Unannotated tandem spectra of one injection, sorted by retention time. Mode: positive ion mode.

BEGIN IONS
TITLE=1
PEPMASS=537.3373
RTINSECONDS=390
537.341 100
171.062 9
535.240 7
169.086 6
491.142 6
318.163 6
478.813 6
186.088 4
363.063 4
359.219 4
END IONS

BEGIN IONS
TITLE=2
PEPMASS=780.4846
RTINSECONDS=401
780.488 100
778.468 23
370.181 6
483.261 6
187.023 4
396.221 4
407.171 4
335.237 4
405.308 4
493.243 4
END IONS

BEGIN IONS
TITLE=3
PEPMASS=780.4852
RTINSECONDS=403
780.489 100
778.469 27
493.243 6
177.113 4
370.169 4
494.243 3
313.150 2
582.629 2
167.115 2
406.220 2
END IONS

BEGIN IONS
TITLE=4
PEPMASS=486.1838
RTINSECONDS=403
404.264 100
358.217 41
484.190 28
486.184 21
405.265 18
406.253 13
110.099 12
129.071 11
440.147 11
359.222 10
END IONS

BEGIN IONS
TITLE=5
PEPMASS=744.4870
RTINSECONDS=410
615.411 100
298.238 96
284.222 78
616.418 56
139.112 39
171.138 38
296.221 25
291.169 24
613.397 23
134.095 20
END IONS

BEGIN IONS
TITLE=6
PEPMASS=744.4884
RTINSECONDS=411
284.221 100
171.137 65
298.237 61
615.411 59
616.412 39
139.112 31
299.245 17
134.097 16
285.224 16
296.219 14
END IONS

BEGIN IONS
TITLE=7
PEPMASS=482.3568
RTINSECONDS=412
404.261 100
405.265 33
358.218 29
482.357 28
390.244 19
141.068 17
178.069 15
143.093 15
184.075 15
326.193 14
END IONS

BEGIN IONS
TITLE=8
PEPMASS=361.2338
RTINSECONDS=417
361.235 100
359.223 10
195.140 6
131.081 6
143.082 5
180.080 4
129.066 4
221.155 4
166.066 4
148.114 3
END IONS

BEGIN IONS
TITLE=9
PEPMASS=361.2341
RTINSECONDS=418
361.235 100
139.061 11
359.220 10
166.070 9
301.159 6
197.005 6
56.918 6
301.133 5
197.151 5
247.804 5
END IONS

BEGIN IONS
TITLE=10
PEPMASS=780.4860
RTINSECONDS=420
780.488 100
778.471 9
493.245 3
370.174 2
483.254 1
313.149 1
405.315 1
484.263 1
371.176 1
399.228 1
END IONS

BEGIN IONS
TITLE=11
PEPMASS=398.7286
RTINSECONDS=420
398.730 100
382.721 13
147.119 8
239.132 7
305.162 6
207.138 6
301.146 5
272.117 5
317.219 5
187.145 5
END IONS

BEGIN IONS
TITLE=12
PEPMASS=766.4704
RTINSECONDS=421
766.473 100
370.176 2
479.225 2
469.245 2
371.178 1
313.156 1
392.223 1
476.300 1
764.461 1
398.727 1
END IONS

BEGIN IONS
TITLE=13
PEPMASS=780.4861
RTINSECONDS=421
780.488 100
778.471 9
370.173 2
493.241 2
483.249 2
405.308 1
298.233 1
484.266 1
398.728 1
438.203 1
END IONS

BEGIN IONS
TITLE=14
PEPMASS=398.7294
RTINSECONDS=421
398.728 100
382.715 18
302.164 11
383.221 7
145.097 7
302.135 7
275.071 7
301.217 7
301.143 6
238.206 6
END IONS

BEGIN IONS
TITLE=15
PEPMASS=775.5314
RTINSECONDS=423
298.237 100
629.429 53
171.138 40
299.241 34
630.428 31
370.174 23
139.112 23
398.728 21
493.244 21
399.231 15
END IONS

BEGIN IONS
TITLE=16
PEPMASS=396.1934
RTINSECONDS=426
253.155 100
382.710 77
299.159 60
134.094 59
256.145 57
352.222 57
268.161 56
116.073 55
226.140 55
236.084 55
END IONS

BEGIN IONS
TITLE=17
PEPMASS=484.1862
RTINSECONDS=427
404.263 100
358.220 37
484.186 32
405.263 29
438.146 27
440.144 18
152.053 12
359.221 10
117.069 10
406.266 9
END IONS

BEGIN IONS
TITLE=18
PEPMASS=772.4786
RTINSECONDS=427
298.237 100
629.428 70
643.402 37
171.137 29
139.110 29
630.423 27
299.240 27
398.729 24
312.218 22
191.117 16
END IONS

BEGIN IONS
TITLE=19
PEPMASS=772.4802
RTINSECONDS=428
298.238 100
629.428 56
643.402 38
630.429 30
171.139 24
139.111 16
299.243 16
398.728 16
134.097 14
644.397 13
END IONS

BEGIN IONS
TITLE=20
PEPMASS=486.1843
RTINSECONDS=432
404.263 100
358.219 33
405.265 28
486.184 23
438.142 18
484.188 18
440.145 17
359.224 13
441.148 11
140.052 9
END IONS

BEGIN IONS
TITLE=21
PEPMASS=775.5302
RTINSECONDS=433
298.237 100
629.428 70
171.138 31
398.731 29
370.177 27
299.240 19
630.431 18
399.232 17
493.237 15
139.111 12
END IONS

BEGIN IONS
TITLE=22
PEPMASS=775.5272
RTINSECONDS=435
298.238 100
629.427 78
398.729 45
171.138 31
630.431 26
493.241 25
399.231 24
299.243 23
370.173 16
139.111 14
END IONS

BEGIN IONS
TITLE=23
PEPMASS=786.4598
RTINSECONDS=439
782.495 100
783.492 69
784.498 14
786.454 13
409.712 9
298.240 8
408.219 6
408.705 6
399.224 6
781.489 4
END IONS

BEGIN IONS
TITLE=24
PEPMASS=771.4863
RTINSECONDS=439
298.238 100
629.426 63
171.138 35
139.112 30
630.429 18
291.171 15
398.729 13
771.480 11
299.242 11
134.097 10
END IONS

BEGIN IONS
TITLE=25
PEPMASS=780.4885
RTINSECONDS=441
780.490 100
398.730 2
370.173 2
493.243 2
778.473 1
399.232 1
483.259 1
405.310 1
313.155 1
END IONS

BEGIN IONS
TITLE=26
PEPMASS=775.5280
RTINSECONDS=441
298.238 100
629.426 58
398.732 38
171.138 26
630.428 24
299.241 22
399.233 18
493.239 16
483.258 13
139.111 13
END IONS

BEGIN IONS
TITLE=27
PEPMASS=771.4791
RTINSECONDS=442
298.236 100
629.427 55
171.137 24
139.110 18
630.431 16
771.484 16
299.242 12
291.170 11
758.499 9
398.729 9
END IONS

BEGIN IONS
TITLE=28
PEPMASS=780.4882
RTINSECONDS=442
780.491 100
778.474 2
398.733 2
370.174 2
493.242 2
483.260 1
399.231 1
405.307 1
777.982 1
END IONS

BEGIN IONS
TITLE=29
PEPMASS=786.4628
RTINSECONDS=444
782.492 100
783.498 54
784.506 14
406.713 13
399.233 9
398.726 8
786.468 8
376.232 7
409.711 6
299.236 5
END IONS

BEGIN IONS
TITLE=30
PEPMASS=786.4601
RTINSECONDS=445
782.492 100
783.493 66
406.710 14
298.234 14
786.459 11
784.953 10
784.510 10
407.054 5
291.174 5
437.235 5
END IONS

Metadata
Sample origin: Cyanobacteria
Acquired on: maXis
Preparation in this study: Crude extracts of field-collected cyanobacteria analysed by LC-MS/MS on a Bruker maXis instrument.
Material: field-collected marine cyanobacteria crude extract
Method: maXis LC-MS/MS
Title: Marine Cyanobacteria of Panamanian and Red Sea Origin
